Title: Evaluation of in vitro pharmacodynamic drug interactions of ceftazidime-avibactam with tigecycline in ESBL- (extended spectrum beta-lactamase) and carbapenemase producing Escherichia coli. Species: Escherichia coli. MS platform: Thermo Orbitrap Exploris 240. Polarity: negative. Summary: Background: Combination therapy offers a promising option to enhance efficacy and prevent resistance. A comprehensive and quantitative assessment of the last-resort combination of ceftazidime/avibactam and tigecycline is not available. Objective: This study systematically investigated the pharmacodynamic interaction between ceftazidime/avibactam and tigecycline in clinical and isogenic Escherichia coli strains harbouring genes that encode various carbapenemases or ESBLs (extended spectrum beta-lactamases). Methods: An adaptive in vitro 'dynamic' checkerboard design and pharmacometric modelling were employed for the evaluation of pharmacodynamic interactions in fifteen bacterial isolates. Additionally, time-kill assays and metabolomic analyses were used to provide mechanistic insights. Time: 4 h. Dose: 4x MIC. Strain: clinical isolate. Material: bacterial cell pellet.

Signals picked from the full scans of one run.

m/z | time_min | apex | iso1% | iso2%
236.9882 | 15.16 | 1.9e5 | - | -
88.9881 | 15.16 | 7.6e4 | - | -
111.0089 | 15.16 | 7.5e4 | - | -
129.0195 | 15.17 | 5.8e5 | 5 | -
73.0296 | 15.18 | 5.2e5 | - | -
636.6233 | 15.18 | 3.0e5 | - | -
173.0094 | 15.18 | 2.5e5 | - | -
85.0296 | 15.18 | 2.3e5 | - | -
629.1381 | 15.18 | 9.8e4 | 52 | -
844.7230 | 15.19 | 1.8e5 | 67 | -
133.0145 | 15.20 | 1.4e6 | - | -
83.0252 | 15.21 | 6.2e5 | - | -
220.9712 | 15.21 | 2.0e5 | - | -
91.0303 | 15.21 | 1.1e5 | - | -
222.9683 | 15.21 | 7.7e4 | - | -
106.0412 | 15.22 | 3.7e5 | - | -
235.9539 | 15.23 | 2.5e5 | - | -
61.0182 | 15.24 | 2.0e6 | - | -
146.9662 | 15.24 | 3.3e5 | - | -
61.0182 | 15.26 | 1.8e6 | - | -
61.0182 | 15.27 | 1.9e6 | - | -
141.0172 | 15.30 | 1.7e6 | - | -
106.0413 | 15.32 | 3.5e5 | - | -
61.0182 | 15.33 | 1.8e6 | - | -
194.9061 | 15.37 | 1.4e6 | - | -
860.2202 | 15.43 | 7.5e4 | 64 | -
236.8707 | 15.44 | 9.0e4 | - | -
61.0182 | 15.45 | 2.0e6 | - | -
194.9060 | 15.45 | 1.5e6 | - | -
438.5846 | 15.45 | 1.5e5 | 34 | -
161.8943 | 15.45 | 7.7e4 | - | -
238.8703 | 15.46 | 1.7e5 | - | -
160.8930 | 15.46 | 1.2e5 | - | -
240.8710 | 15.47 | 2.5e5 | - | -
237.8715 | 15.47 | 1.5e5 | - | -
239.8717 | 15.47 | 8.6e4 | - | -
155.0020 | 15.48 | 7.5e5 | - | -
162.8937 | 15.48 | 1.7e5 | - | -
156.8951 | 15.48 | 9.6e4 | - | -
234.8724 | 15.49 | 1.4e5 | - | -
159.8941 | 15.49 | 1.1e5 | - | -
242.8730 | 15.49 | 9.7e4 | - | -
164.8957 | 15.49 | 7.4e4 | - | -
73.0296 | 15.50 | 4.6e5 | - | -
61.0182 | 15.51 | 1.9e6 | - | -
560.1453 | 15.51 | 3.7e5 | 44 | -
179.0384 | 15.51 | 1.7e5 | - | -
172.9582 | 15.52 | 5.1e5 | - | -
194.9061 | 15.53 | 1.6e6 | - | -
133.0145 | 15.53 | 4.7e5 | - | -
65.0146 | 15.58 | 2.7e5 | - | -
61.0182 | 15.60 | 1.9e6 | - | -
73.0296 | 15.61 | 4.5e5 | - | -
61.0183 | 15.63 | 1.9e6 | - | -
481.9779 | 15.63 | 1.7e5 | 10 | -
382.5513 | 15.65 | 3.0e5 | 8 | -
89.0245 | 15.66 | 3.7e5 | - | -
141.0171 | 15.67 | 1.7e6 | - | -
133.0145 | 15.68 | 6.5e5 | - | -
106.0413 | 15.68 | 3.5e5 | 6 | -
65.0146 | 15.68 | 3.1e5 | - | -
61.0184 | 15.72 | 1.9e6 | - | -
432.5592 | 15.74 | 5.4e5 | 29 | -
194.9061 | 15.75 | 1.7e6 | - | -
73.0296 | 15.75 | 4.4e5 | - | -
383.0531 | 15.75 | 9.4e4 | - | -
61.0182 | 15.76 | 1.9e6 | - | -
524.6269 | 15.76 | 7.0e5 | 42 | -
172.9582 | 15.76 | 6.2e5 | - | -
535.6181 | 15.76 | 8.5e4 | 58 | -
141.0172 | 15.78 | 1.8e6 | - | -
165.0196 | 15.78 | 3.5e5 | - | -
61.0182 | 15.81 | 1.9e6 | - | -
247.9902 | 15.81 | 8.0e4 | - | -
668.1653 | 15.82 | 1.5e5 | 80 | -
61.0182 | 15.83 | 1.9e6 | - | -
179.0384 | 15.83 | 1.7e5 | - | -
278.0008 | 15.85 | 2.5e5 | - | -
250.9818 | 15.86 | 5.0e5 | - | -
252.9789 | 15.86 | 1.9e5 | - | -
355.9786 | 15.88 | 1.2e5 | - | -
73.0296 | 15.91 | 4.3e5 | - | -
172.9582 | 15.93 | 7.3e5 | - | -
165.0196 | 15.93 | 3.7e5 | - | -
141.0171 | 15.97 | 1.8e6 | - | -
73.0296 | 15.98 | 4.3e5 | - | -
172.9582 | 15.99 | 7.0e5 | - | -
133.0145 | 16.01 | 7.8e5 | - | -
521.9838 | 16.02 | 7.4e4 | - | -
61.0182 | 16.04 | 1.8e6 | - | -
194.9061 | 16.04 | 1.6e6 | - | -
89.0245 | 16.05 | 4.1e5 | 6 | -
165.0196 | 16.05 | 3.6e5 | - | -
61.0182 | 16.06 | 1.8e6 | - | -
172.9582 | 16.08 | 7.3e5 | - | -
89.0245 | 16.09 | 4.3e5 | 6 | -
156.9911 | 16.10 | 3.4e5 | - | -
165.0196 | 16.11 | 3.8e5 | - | -
146.9662 | 16.11 | 3.3e5 | - | -
61.0182 | 16.15 | 1.8e6 | - | -
194.9061 | 16.16 | 2.0e6 | - | -
89.0245 | 16.22 | 4.2e5 | - | -
328.9594 | 16.22 | 1.0e5 | - | -
165.0196 | 16.23 | 3.4e5 | - | -
338.9894 | 16.23 | 1.8e5 | - | -
179.0384 | 16.23 | 1.5e5 | - | -
61.0182 | 16.25 | 1.8e6 | - | -
146.9662 | 16.25 | 2.5e5 | - | -
73.0296 | 16.26 | 4.3e5 | - | -
116.9289 | 16.33 | 6.0e5 | - | -
133.0145 | 16.34 | 9.5e5 | - | -
205.0356 | 16.35 | 1.1e5 | - | -
83.0252 | 16.36 | 6.2e5 | - | -
535.0850 | 16.36 | 1.6e5 | - | -
68.0143 | 16.36 | 1.6e5 | - | -
172.9582 | 16.37 | 8.6e5 | - | -
73.0296 | 16.40 | 4.3e5 | - | -
288.9092 | 16.40 | 2.0e5 | - | -
179.0384 | 16.40 | 1.7e5 | - | -
61.0182 | 16.42 | 1.9e6 | - | -
209.9344 | 16.44 | 1.1e5 | - | -
208.9349 | 16.45 | 9.4e5 | - | -
172.9582 | 16.45 | 8.6e5 | - | -
61.0182 | 16.47 | 1.9e6 | - | -
210.9319 | 16.47 | 3.8e5 | - | -
364.8900 | 16.48 | 7.6e4 | - | -
116.9287 | 16.50 | 6.8e5 | - | -
73.0296 | 16.50 | 4.1e5 | - | -
191.0200 | 16.50 | 2.2e5 | 9 | -
61.0182 | 16.52 | 1.9e6 | - | -
350.8612 | 16.52 | 1.2e5 | - | -
179.0384 | 16.53 | 1.5e5 | - | -
313.9313 | 16.57 | 4.0e5 | - | -
391.9091 | 16.57 | 9.4e4 | - | -
286.9122 | 16.58 | 4.5e5 | - | -
73.0296 | 16.58 | 4.3e5 | - | -
61.0182 | 16.62 | 1.8e6 | - | -
89.0245 | 16.62 | 3.9e5 | - | -
172.9582 | 16.66 | 9.5e5 | - | -
61.0182 | 16.67 | 1.9e6 | - | -
89.0245 | 16.72 | 3.9e5 | - | -
73.0296 | 16.74 | 4.3e5 | - | -
106.0412 | 16.76 | 4.9e5 | - | -
65.0146 | 16.76 | 3.5e5 | - | -
91.0303 | 16.76 | 1.4e5 | - | -
89.0245 | 16.83 | 3.6e5 | - | -
61.0182 | 16.84 | 1.9e6 | - | -
272.8835 | 16.84 | 6.8e5 | - | -
232.9249 | 16.88 | 3.5e5 | - | -
314.9308 | 16.89 | 1.6e5 | - | -
73.0296 | 16.90 | 4.4e5 | - | -
116.9287 | 16.91 | 7.3e5 | - | -
106.0412 | 16.91 | 5.7e5 | 6 | -
65.0146 | 16.91 | 3.5e5 | - | -
68.0143 | 16.91 | 2.0e5 | - | -
179.0384 | 16.91 | 1.7e5 | - | -
172.9581 | 16.92 | 1.0e6 | - | -
273.8834 | 16.92 | 1.4e5 | 15 | -
89.0245 | 16.93 | 4.0e5 | - | -
61.0182 | 16.94 | 1.8e6 | - | -
172.9581 | 16.95 | 1.0e6 | - | -
73.0296 | 16.95 | 4.4e5 | - | -
61.0182 | 16.97 | 1.8e6 | - | -
179.0384 | 16.97 | 1.7e5 | - | -
146.9662 | 16.99 | 2.5e5 | - | -
89.0245 | 17.00 | 3.9e5 | - | -
256.9614 | 17.00 | 7.6e4 | - | -
61.0182 | 17.02 | 1.9e6 | - | -
179.0384 | 17.05 | 1.8e5 | - | -
146.9662 | 17.08 | 2.6e5 | - | -
68.0143 | 17.08 | 1.7e5 | - | -
89.0245 | 17.09 | 3.8e5 | - | -
61.0182 | 17.11 | 1.9e6 | - | -
179.0384 | 17.14 | 1.8e5 | - | -
89.0245 | 17.17 | 3.7e5 | - | -
172.9582 | 17.18 | 1.1e6 | - | -
73.0296 | 17.21 | 4.5e5 | - | -
146.9662 | 17.22 | 2.7e5 | - | -
106.0412 | 17.23 | 5.1e5 | 5 | -
73.0296 | 17.25 | 4.2e5 | - | -
68.0143 | 17.27 | 1.9e5 | - | -
61.0182 | 17.28 | 1.9e6 | - | -
146.9662 | 17.29 | 2.4e5 | - | -
166.9840 | 17.29 | 2.4e5 | - | -
83.0252 | 17.30 | 6.9e5 | - | -
65.0146 | 17.30 | 3.8e5 | - | -
133.0145 | 17.34 | 5.3e5 | - | -
89.0245 | 17.34 | 3.9e5 | - | -
146.9662 | 17.35 | 2.5e5 | - | -
73.0296 | 17.37 | 4.6e5 | - | -
179.0384 | 17.38 | 1.7e5 | - | -
173.9578 | 17.38 | 1.1e5 | - | -
172.9582 | 17.39 | 1.1e6 | - | -
73.0296 | 17.43 | 4.2e5 | - | -
194.9061 | 17.44 | 1.9e6 | - | -
133.0145 | 17.44 | 5.3e5 | - | -
166.9840 | 17.47 | 2.4e5 | - | -
172.9582 | 17.48 | 1.1e6 | - | -
61.0182 | 17.50 | 1.8e6 | - | -
75.0089 | 17.53 | 8.3e4 | - | -
